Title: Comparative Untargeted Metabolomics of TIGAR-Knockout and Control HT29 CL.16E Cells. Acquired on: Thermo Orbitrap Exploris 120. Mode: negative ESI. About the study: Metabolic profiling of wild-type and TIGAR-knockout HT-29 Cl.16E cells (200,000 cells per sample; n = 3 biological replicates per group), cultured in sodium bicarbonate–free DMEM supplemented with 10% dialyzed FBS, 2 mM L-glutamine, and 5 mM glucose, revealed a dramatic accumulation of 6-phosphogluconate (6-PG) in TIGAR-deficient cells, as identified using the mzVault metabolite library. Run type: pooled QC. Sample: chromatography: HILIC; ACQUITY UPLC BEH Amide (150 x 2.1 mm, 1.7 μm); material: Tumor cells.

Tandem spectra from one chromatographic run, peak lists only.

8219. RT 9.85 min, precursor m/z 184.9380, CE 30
MZ = 41.999, 56.973, 96.960, 97.066, 109.942, 113.061, 114.958, 118.993, 124.077, 135.945, 141.056, 155.035, 157.051
Relative = 36, 21, 24, 123, 25, 60, 443, 26, 36, 999, 27, 39, 33

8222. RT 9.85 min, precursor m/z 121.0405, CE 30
MZ = 41.015, 41.999, 61.988, 65.015, 66.010, 76.970, 77.970, 78.967, 79.957, 81.932, 90.010, 92.895, 93.021, 95.980, 103.021
Relative = 130, 184, 324, 51, 225, 205, 162, 165, 118, 42, 50, 43, 999, 63, 57

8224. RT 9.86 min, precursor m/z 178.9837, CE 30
MZ = 41.999, 65.999, 66.010, 78.959, 93.021, 111.031, 136.027, 137.010, 137.073, 151.036, 178.984
Relative = 135, 125, 306, 110, 169, 155, 527, 213, 123, 116, 999

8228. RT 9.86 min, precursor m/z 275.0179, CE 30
MZ = 80.965, 97.041, 110.036, 135.945, 139.051, 166.062, 192.041, 194.057, 201.068, 202.058, 202.079, 203.086, 233.026, 248.033
Relative = 246, 38, 84, 27, 37, 542, 100, 107, 27, 31, 999, 491, 32, 40

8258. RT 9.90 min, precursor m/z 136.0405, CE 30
MZ = 109.942
Relative = 999

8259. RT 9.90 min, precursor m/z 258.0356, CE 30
MZ = 61.988, 135.946, 148.010, 186.125, 202.055, 202.079, 203.086, 211.206, 213.114, 223.949, 240.089, 242.768
Relative = 32, 39, 31, 43, 54, 999, 465, 87, 52, 28, 59, 29

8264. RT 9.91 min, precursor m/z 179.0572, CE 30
MZ = 41.999, 66.010, 77.931, 77.969, 79.957, 93.021, 111.032, 136.027, 137.011, 137.072
Relative = 485, 873, 265, 260, 375, 483, 295, 999, 602, 254

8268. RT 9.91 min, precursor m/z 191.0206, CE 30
MZ = 110.036, 111.020, 141.938, 149.036
Relative = 999, 181, 111, 125

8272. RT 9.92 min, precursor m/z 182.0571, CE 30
MZ = 41.999, 110.037, 112.961, 138.056, 159.009, 160.087
Relative = 54, 42, 999, 44, 179, 41

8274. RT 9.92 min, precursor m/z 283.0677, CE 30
MZ = 117.155, 202.079, 203.086, 212.105, 214.959, 214.985, 222.125, 240.295, 276.812
Relative = 26, 999, 576, 29, 27, 24, 33, 25, 27

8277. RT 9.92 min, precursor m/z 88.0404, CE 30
MZ = 41.999, 43.019, 44.014, 86.033, 88.041
Relative = 666, 692, 566, 357, 999

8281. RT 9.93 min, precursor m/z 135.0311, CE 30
MZ = 109.942
Relative = 999

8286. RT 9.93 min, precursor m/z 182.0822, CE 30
MZ = 112.961, 116.881, 139.076, 149.184, 159.010
Relative = 999, 35, 56, 34, 102

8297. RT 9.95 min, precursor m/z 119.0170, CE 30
MZ = 41.015, 41.998, 61.988, 65.015, 66.010, 76.970, 77.970, 78.967, 78.974, 79.957, 93.021, 103.022
Relative = 93, 200, 335, 61, 128, 206, 240, 254, 65, 61, 999, 60

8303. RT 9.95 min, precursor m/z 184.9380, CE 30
MZ = 41.999, 56.973, 96.960, 97.066, 111.045, 112.041, 113.061, 114.020, 114.958, 118.993, 124.077, 135.945, 141.093, 155.036, 157.052, 168.067
Relative = 40, 25, 24, 90, 36, 38, 42, 22, 449, 31, 35, 999, 23, 26, 25, 47

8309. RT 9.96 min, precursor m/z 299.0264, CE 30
MZ = 59.014, 66.944, 184.014, 201.071, 202.079, 203.086, 208.976, 241.085, 253.254, 266.966, 282.995, 283.995, 299.027
Relative = 49, 28, 38, 41, 999, 467, 36, 109, 75, 41, 609, 92, 737

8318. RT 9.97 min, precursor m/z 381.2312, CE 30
MZ = 96.960, 202.079, 203.087, 381.232
Relative = 35, 517, 255, 999

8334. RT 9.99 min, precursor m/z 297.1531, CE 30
MZ = 56.020, 59.014, 59.941, 135.945, 137.908, 201.072, 202.079, 203.086, 241.087, 251.240, 297.153
Relative = 22, 33, 20, 28, 23, 24, 823, 363, 50, 23, 999

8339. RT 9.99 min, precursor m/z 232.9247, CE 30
MZ = 78.995, 79.981, 201.072, 202.055, 202.079, 203.086, 214.913, 215.915, 232.924
Relative = 38, 46, 29, 57, 999, 469, 235, 31, 444
